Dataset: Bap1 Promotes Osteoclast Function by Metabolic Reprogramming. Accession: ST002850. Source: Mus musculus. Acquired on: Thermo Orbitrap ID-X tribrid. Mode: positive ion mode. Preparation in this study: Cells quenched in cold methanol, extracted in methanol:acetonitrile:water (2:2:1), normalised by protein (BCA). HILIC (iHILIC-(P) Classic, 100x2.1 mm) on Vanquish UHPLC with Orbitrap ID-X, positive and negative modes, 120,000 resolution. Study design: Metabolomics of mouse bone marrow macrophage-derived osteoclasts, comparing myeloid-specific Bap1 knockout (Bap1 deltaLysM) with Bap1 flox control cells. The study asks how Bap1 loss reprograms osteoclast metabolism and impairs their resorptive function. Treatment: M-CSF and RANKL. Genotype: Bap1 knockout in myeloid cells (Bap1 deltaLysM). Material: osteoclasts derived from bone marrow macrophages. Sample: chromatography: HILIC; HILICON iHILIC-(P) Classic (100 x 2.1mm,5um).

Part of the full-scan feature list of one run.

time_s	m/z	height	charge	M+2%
303	68.523	4.9e4	-	-
303	154.050	4.5e4	-	-
303	73.026	4.0e4	-	-
303	68.802	3.9e4	-	-
303	170.081	3.6e4	-	-
303	120.044	3.4e4	-	-
303	762.425	3.0e4	-	-
303	127.073	2.8e4	-	-
303	378.066	2.7e4	-	-
303	245.124	2.7e4	-	-
303	122.071	2.6e4	-	-
303	106.065	2.1e4	-	-
304	725.379	1.6e5	3	-
304	414.087	9.1e4	-	-
304	359.240	8.5e4	-	-
304	391.212	6.7e4	-	-
304	627.205	6.3e4	-	-
304	150.055	5.8e4	-	-
304	274.176	5.6e4	-	-
304	202.180	4.7e4	-	-
304	81.045	4.7e4	-	-
304	136.039	4.4e4	-	-
304	226.159	2.8e4	-	-
304	158.154	2.4e4	-	-
304	111.067	1.7e4	-	-
306	102.091	1.4e5	-	-
306	372.142	1.2e5	-	-
306	163.109	1.1e5	-	-
306	249.054	1.0e5	-	-
306	103.039	9.0e4	-	-
306	213.098	9.0e4	-	-
306	248.113	8.7e4	-	-
306	331.234	5.5e4	-	-
306	744.387	5.1e4	3	-
306	760.585	5.0e4	-	-
306	472.791	4.1e4	-	-
306	761.589	4.1e4	-	-
306	124.076	3.2e4	-	-
306	226.180	2.3e4	-	-
306	151.087	1.8e4	-	-
306	155.118	1.7e4	-	-
308	162.118	1.6e5	-	-
308	166.107	1.2e5	-	-
308	173.479	1.1e5	-	-
308	582.325	6.1e4	-	-
308	84.081	5.4e4	-	-
308	179.093	3.0e4	-	-
308	107.060	2.3e4	-	-
309	417.246	7.8e4	-	-
309	447.172	7.6e4	-	-
309	474.267	6.3e4	-	-
309	149.018	4.9e4	-	-
309	109.065	3.5e4	-	-
309	116.107	2.0e4	-	-
309	95.086	1.8e4	-	-
309	98.073	1.2e4	-	-
311	167.048	1.4e5	-	-
311	531.408	8.5e4	-	-
311	732.553	6.2e4	-	-
311	284.080	5.9e4	-	-
311	808.585	5.9e4	-	-
311	322.107	4.3e4	-	-
311	348.179	3.1e4	-	-
311	284.184	2.0e4	-	-
311	244.191	1.4e4	-	-
311	144.066	1.1e4	-	-
313	418.719	1.5e5	2	-
313	149.027	1.4e5	-	-
313	194.085	8.8e4	-	-
313	677.244	5.2e4	2	-
313	733.428	5.0e4	-	-
313	168.049	4.3e4	-	-
313	533.329	4.2e4	-	-
313	415.225	3.4e4	-	-
313	286.059	3.0e4	-	-
313	231.097	2.9e4	-	-
313	200.103	2.9e4	-	-
313	133.063	2.6e4	-	-
313	451.253	2.6e4	-	-
313	97.065	2.4e4	-	-
313	204.087	2.1e4	-	-
313	719.425	1.9e4	2	-
313	365.207	1.9e4	-	-
313	151.062	1.2e4	-	-
315	167.057	5.3e4	-	-
315	189.087	5.2e4	-	-
315	191.049	4.3e4	-	-
315	87.044	4.1e4	-	-
315	397.223	3.1e4	-	-
315	257.161	3.0e4	-	-
315	400.244	2.6e4	-	-
315	899.519	1.9e4	-	-
315	572.330	1.8e4	-	-
315	329.093	1.7e4	-	-
315	503.319	1.7e4	-	-
315	222.149	1.4e4	-	-
316	472.923	7.5e4	-	-
316	438.908	6.8e4	-	-
316	100.076	4.9e4	-	-
316	233.113	4.9e4	-	-
316	414.539	4.6e4	-	-
316	224.992	4.4e4	-	-
316	738.864	4.3e4	-	-
316	532.890	3.5e4	-	-
316	395.732	2.9e4	-	-
316	146.121	2.7e4	-	-
316	456.963	2.7e4	-	-
316	239.139	2.6e4	-	-
316	369.213	2.4e4	-	-
316	179.048	2.4e4	-	-
316	416.229	2.4e4	-	-
316	450.263	2.3e4	-	-
316	515.319	1.8e4	-	-
316	235.658	1.6e4	-	-
316	305.303	1.4e4	-	-
316	115.075	1.4e4	-	-
318	348.070	1.5e5	1	-
318	116.143	9.5e4	-	-
318	217.155	5.2e4	-	-
318	248.032	5.1e4	-	-
318	470.309	5.1e4	-	-
318	610.912	4.1e4	-	-
318	464.256	3.6e4	-	-
318	626.872	3.3e4	-	-
318	403.212	2.9e4	-	-
318	590.668	2.7e4	-	-
318	119.090	2.2e4	-	-
318	670.879	1.9e4	-	-
318	111.080	1.8e4	-	-
318	468.293	1.4e4	-	-
318	200.049	1.2e4	-	-
318	98.096	1.1e4	-	-
320	104.071	1.5e5	-	-
320	364.117	1.1e5	1	-
320	302.136	9.9e4	-	-
320	388.129	7.6e4	-	-
320	123.080	6.9e4	-	-
320	400.923	6.0e4	-	-
320	337.106	5.5e4	-	-
320	306.941	4.7e4	-	-
320	385.256	4.5e4	-	-
320	344.926	4.4e4	-	-
320	447.237	4.3e4	2	-
320	288.192	3.7e4	-	-
320	190.977	3.5e4	-	-
320	342.166	3.3e4	-	-
320	228.196	3.2e4	-	-
320	555.289	2.9e4	-	-
320	233.915	2.6e4	-	-
320	143.118	2.5e4	-	-
320	196.133	2.4e4	-	-
320	290.269	2.2e4	-	-
320	383.218	2.2e4	-	-
320	414.271	2.0e4	-	-
320	473.308	1.9e4	-	-
320	416.262	1.9e4	-	-
320	347.156	1.7e4	-	-
320	210.112	1.7e4	-	-
320	114.055	1.6e4	-	-
320	169.097	1.6e4	-	-
320	212.089	1.6e4	-	-
320	131.118	1.5e4	-	-
320	98.060	1.3e4	-	-
320	99.044	1.3e4	-	-
320	128.071	1.2e4	-	-
320	403.231	1.0e4	-	-
322	371.102	1.1e5	1	-
322	402.271	8.3e4	1	-
322	413.124	7.1e4	-	-
322	614.346	6.0e4	3	-
322	882.892	4.8e4	2	-
322	192.032	4.3e4	-	-
322	585.288	4.2e4	-	-
322	234.077	2.7e4	-	-
322	126.066	2.5e4	-	-
322	132.066	2.3e4	-	-
322	204.044	1.9e4	-	-
322	346.107	1.7e4	-	-
322	161.092	1.7e4	-	-
322	440.743	1.7e4	-	-
322	276.196	1.6e4	-	-
322	121.966	1.6e4	-	-
322	605.011	1.5e4	-	-
322	309.094	1.5e4	-	-
322	108.068	1.3e4	-	-
322	112.087	1.3e4	-	-
322	120.056	1.2e4	-	-
322	338.342	1.0e4	-	-
322	419.196	1.0e4	-	-
323	604.385	1.2e5	1	-
323	388.255	6.5e4	-	-
323	645.393	5.9e4	1	-
323	148.097	3.5e4	-	-
323	584.304	3.3e4	-	-
323	236.059	3.0e4	-	-
323	156.102	2.7e4	-	-
323	137.082	2.2e4	-	-
323	137.046	1.9e4	-	-
323	437.188	1.6e4	-	-
323	258.108	1.3e4	-	-
